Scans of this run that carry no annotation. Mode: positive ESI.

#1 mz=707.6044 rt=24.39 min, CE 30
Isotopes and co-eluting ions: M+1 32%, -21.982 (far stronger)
strong (>30%): 707.6021 701.2135 302.7867
medium (5-30%): 605.8593 566.6884 333.2646 222.8720 203.8993 154.0146 81.9697 64.0200 60.0115

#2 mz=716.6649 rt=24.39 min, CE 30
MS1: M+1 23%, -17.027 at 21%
strong (>30%): 543.6392 446.6510 386.3414 384.3247 302.7827 284.9432 249.8801 194.9188 129.9562 121.1593 115.0642 105.0701 89.0600 78.9188

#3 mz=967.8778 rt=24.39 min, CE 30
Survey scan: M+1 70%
strong (>30%): 401.3505 386.3400 384.3257 213.1383
medium (5-30%): 778.8482 755.5996 752.7303 399.8743 355.2971 323.1444 318.8557 144.8917 111.0876 108.9256 105.0697 104.9970 75.9038 72.0799

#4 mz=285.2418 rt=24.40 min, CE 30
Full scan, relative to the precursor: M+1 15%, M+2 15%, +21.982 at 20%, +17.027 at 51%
strong (>30%): 243.0831 200.7782 199.2081 95.0860 87.0788 74.9524

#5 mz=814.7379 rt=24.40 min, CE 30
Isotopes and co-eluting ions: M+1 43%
strong (>30%): 302.7844 114.1278
medium (5-30%): 733.0536 482.3591 433.6935 357.1738 334.0627 312.2365 302.8028 290.7606 198.1316 184.0731 132.9009

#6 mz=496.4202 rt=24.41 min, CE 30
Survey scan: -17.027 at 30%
strong (>30%): 487.5834 419.3289 394.9368 302.7880 293.8674 283.8617 165.1898 159.7985 107.0305 100.1150 89.0599 86.0266 80.9298 59.9563

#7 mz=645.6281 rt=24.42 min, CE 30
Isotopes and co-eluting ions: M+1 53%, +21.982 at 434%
strong (>30%): 381.3831 100.1123
medium (5-30%): 364.3554 302.7941
weak (<5%): 569.8484 486.5046 483.5227 431.9537 365.4308 300.3600 210.8528 117.1388

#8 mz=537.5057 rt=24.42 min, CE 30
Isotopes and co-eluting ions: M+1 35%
strong (>30%): 302.7960 282.2781
medium (5-30%): 537.5060 474.7385 324.7869 302.7782 299.3048 293.1089 281.2952 256.1178 209.8862 182.0725 162.9288 93.0366 91.8875 74.0655 51.9834

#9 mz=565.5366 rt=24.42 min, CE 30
strong (>30%): 310.3097 302.7967 282.2784 281.2940
medium (5-30%): 401.4640 334.4014 327.3355 195.0958 145.0677 128.1181 83.9413 70.0993 54.0112 53.0352

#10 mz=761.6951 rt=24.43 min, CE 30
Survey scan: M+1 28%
strong (>30%): 663.0928 633.8361 385.3287 384.3254 302.8028 302.7807 259.9017 211.8107 184.0729 111.9671 60.0813 59.0610
medium (5-30%): 527.3774 136.9136 80.9334

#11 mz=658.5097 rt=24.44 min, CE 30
strong (>30%): 359.3126 358.3102 302.7898 210.8770 210.8645 133.0857 89.0600
medium (5-30%): 574.1150 449.2943 444.1039 384.3262 305.7336 298.2868 275.0018 202.2046 201.7586 133.8306 62.0763

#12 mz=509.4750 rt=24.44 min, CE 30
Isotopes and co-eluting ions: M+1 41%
strong (>30%): 509.4707 431.9000 302.7856 295.1990 198.0839 146.8630 93.0368 62.9361 62.0740
medium (5-30%): 113.0727

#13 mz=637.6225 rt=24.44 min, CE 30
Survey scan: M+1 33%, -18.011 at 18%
strong (>30%): 412.8819 381.3835 355.3685 302.8014 267.9266 100.1123 94.0076

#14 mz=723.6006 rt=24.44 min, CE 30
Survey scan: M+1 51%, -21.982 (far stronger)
strong (>30%): 723.5995
medium (5-30%): 551.3271 495.2648 439.2025 302.7988 62.0854
weak (<5%): 587.2903 528.0414 473.0560 437.0586 320.2723 284.1442 273.7435 248.9904 211.9173 159.8084

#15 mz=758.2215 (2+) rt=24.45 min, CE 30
strong (>30%): 386.3407 384.3247 359.0281 302.7953 299.0609 239.0949 214.6086 214.5984 184.0731
medium (5-30%): 1329.1420 1054.3944 415.0338 387.7889 327.6729 311.7346 302.7744 274.6725 167.0552

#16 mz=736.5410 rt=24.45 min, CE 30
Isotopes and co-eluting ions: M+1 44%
strong (>30%): 74.0969
medium (5-30%): 513.9449 473.4267 441.9662 302.7994 302.7831 244.1223 216.1397 211.7497 191.8941 110.8943 95.8542 95.1332 62.0422 59.0258

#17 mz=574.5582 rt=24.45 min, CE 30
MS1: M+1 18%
strong (>30%): 302.7965 302.7776
medium (5-30%): 466.7275 448.3138 360.4422 290.1121 193.7891 61.0245

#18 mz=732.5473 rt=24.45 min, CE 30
strong (>30%): 384.3257 302.7835 184.0730
medium (5-30%): 694.8883 401.3523 358.8374 315.2972 214.0668 190.0101 57.9683

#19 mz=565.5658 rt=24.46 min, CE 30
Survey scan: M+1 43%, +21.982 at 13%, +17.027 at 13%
strong (>30%): 310.3096 302.7963 282.2788
medium (5-30%): 522.3155 335.6655 309.3248 220.9793 180.0603 132.1150 59.0063

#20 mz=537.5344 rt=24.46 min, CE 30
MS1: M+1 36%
strong (>30%): 282.2780
medium (5-30%): 406.8393 343.3454 302.7951 300.3620 299.3040 281.2954 260.9933 210.7542 155.9355 146.9754 97.1014

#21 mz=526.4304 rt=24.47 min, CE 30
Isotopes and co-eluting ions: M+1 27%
strong (>30%): 323.2665 302.8002 302.7791 133.0857 89.0600
medium (5-30%): 296.8564 204.9060 202.8980 200.1710 177.8360 63.9134

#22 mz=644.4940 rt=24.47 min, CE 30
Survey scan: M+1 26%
strong (>30%): 302.7951 133.0855 89.0599
medium (5-30%): 574.7253 357.3202 229.8318 179.8926 159.8024 127.1598 125.0252 61.9638

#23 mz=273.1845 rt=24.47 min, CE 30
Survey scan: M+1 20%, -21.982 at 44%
strong (>30%): 273.1841 255.1732
medium (5-30%): 242.0986 211.2584 154.9269 126.0917
weak (<5%): 236.2035

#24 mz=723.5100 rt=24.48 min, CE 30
strong (>30%): 551.3256 495.2654 214.0844
medium (5-30%): 717.4767 670.9692 599.5900 451.7862 393.1604 336.9167 317.0988 302.7900 256.2446 228.7883 141.1072 118.0299 115.0614

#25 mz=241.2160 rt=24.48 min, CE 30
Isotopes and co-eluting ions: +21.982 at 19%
strong (>30%): 241.2161 223.1693 214.0713 177.0079 161.1213 149.1325 114.8556 95.0856 81.0702
medium (5-30%): 232.7578 186.8468 85.0653 68.8993 51.9037

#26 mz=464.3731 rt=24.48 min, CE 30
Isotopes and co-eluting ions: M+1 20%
strong (>30%): 380.6687 302.7855
medium (5-30%): 304.8152 169.9563 141.9442 132.8288 130.1201 93.0259

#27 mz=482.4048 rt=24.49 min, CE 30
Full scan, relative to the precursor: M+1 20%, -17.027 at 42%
strong (>30%): 364.7778 215.0005 214.9895 133.0856 89.0600
medium (5-30%): 226.2838 180.0842 178.0477 172.8264 160.8109 159.8520 51.9047

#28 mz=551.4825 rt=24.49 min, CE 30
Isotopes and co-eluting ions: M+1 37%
strong (>30%): 498.4539 482.1657 421.2770 396.0551 302.7894 269.0041 169.9817 111.9884 65.0475 55.0856

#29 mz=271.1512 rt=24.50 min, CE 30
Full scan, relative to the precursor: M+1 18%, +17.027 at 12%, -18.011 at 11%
strong (>30%): 271.1512
medium (5-30%): 229.1047 213.2687 213.2563 211.0937 184.2190 179.0067 167.1044 129.0159 73.9573 62.0067

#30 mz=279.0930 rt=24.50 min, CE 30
strong (>30%): 279.0926 149.0231
medium (5-30%): 213.9621 191.0694 57.0705
weak (<5%): 270.2808 72.0697

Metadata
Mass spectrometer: Thermo Q Exactive HF-X Orbitrap
Study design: Hep3B liver cells expressing wild type or I148M mutant PNPLA3 were grown with or without oleic acid to study effects on the cellular lipidome. The design crosses genotype with oleic acid supplementation, with three biological replicates and technical injections each.
Run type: pooled QC
Method: data-dependent MS2, positive mode
Run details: chromatography: Reversed phase; Thermo Accucore C30 (150 x 2.1mm,2.6um); material: Hep3B Cells
Data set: Hep3B PNPLA3 wild type and PNPLA3(I148M) lipidomics
Repository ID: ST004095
